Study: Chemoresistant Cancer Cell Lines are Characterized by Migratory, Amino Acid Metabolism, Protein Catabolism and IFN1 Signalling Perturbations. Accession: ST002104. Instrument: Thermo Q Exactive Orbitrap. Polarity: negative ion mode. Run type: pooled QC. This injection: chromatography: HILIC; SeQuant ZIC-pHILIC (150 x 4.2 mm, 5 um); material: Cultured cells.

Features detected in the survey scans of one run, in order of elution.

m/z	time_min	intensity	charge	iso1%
212.861	28.75	1.1e6	-	-
205.864	28.81	4.1e5	-	-
180.864	28.84	1.0e6	-	-
230.853	28.86	9.4e5	-	-
285.764	28.86	6.9e5	-	-
205.795	28.86	5.7e5	-	-
340.729	28.86	5.2e5	-	-
287.762	28.86	4.4e5	-	-
252.815	28.86	4.0e5	-	-
250.817	28.87	1.1e6	-	-
248.819	28.87	7.7e5	-	-
402.650	28.87	5.1e5	-	-
205.848	28.90	6.1e5	-	-
307.726	28.93	1.2e6	-	-
232.851	28.93	8.5e5	-	-
338.730	28.93	6.1e5	-	-
189.864	28.95	3.5e6	-	-
141.920	28.95	1.9e6	-	-
260.796	28.95	9.8e5	-	-
143.919	28.95	9.0e5	-	-
205.812	28.95	6.7e5	-	-
203.814	28.95	5.8e5	-	-
320.720	28.95	5.0e5	-	-
256.800	28.96	1.6e6	-	-
283.766	28.96	4.8e5	-	-
305.728	28.98	2.9e6	-	-
258.798	28.98	2.0e6	-	-
301.732	28.98	2.0e6	-	-
205.858	28.98	4.5e5	-	-
400.652	28.99	6.0e5	-	-
205.869	28.99	4.8e5	-	-
119.951	28.99	4.7e5	-	-
336.732	28.99	4.3e5	-	-
203.870	28.99	3.9e5	-	-
89.024	29.04	1.2e6	-	-
205.806	29.04	4.0e5	-	-
205.799	29.13	4.7e5	-	-
203.802	29.14	4.1e5	-	-
208.833	29.16	4.7e5	-	-
303.730	29.17	3.7e6	-	-
392.663	29.17	1.2e6	-	-
396.658	29.19	7.0e5	-	-
205.816	29.19	5.1e5	-	-
203.819	29.19	4.5e5	-	-
206.836	29.21	1.0e6	-	-
204.838	29.21	9.4e5	-	-
203.814	29.42	4.7e5	-	-
398.655	29.45	4.4e5	-	-
205.858	29.46	4.2e5	-	-
205.865	29.52	4.3e5	-	-
394.660	29.57	1.2e6	-	-
186.905	29.59	7.6e5	-	-
485.591	29.60	3.9e5	-	-
89.024	29.63	1.4e6	-	-
390.665	29.68	5.6e5	-	-
230.827	29.72	1.0e6	-	-
481.595	29.83	4.5e5	-	-
239.819	29.86	4.8e5	-	-
241.817	30.04	5.8e5	-	-
218.858	30.18	4.3e5	-	-
232.825	30.19	4.6e5	-	-
96.970	30.69	1.5e6	-	-
223.806	31.04	4.5e5	-	-
96.970	31.16	1.7e6	-	-
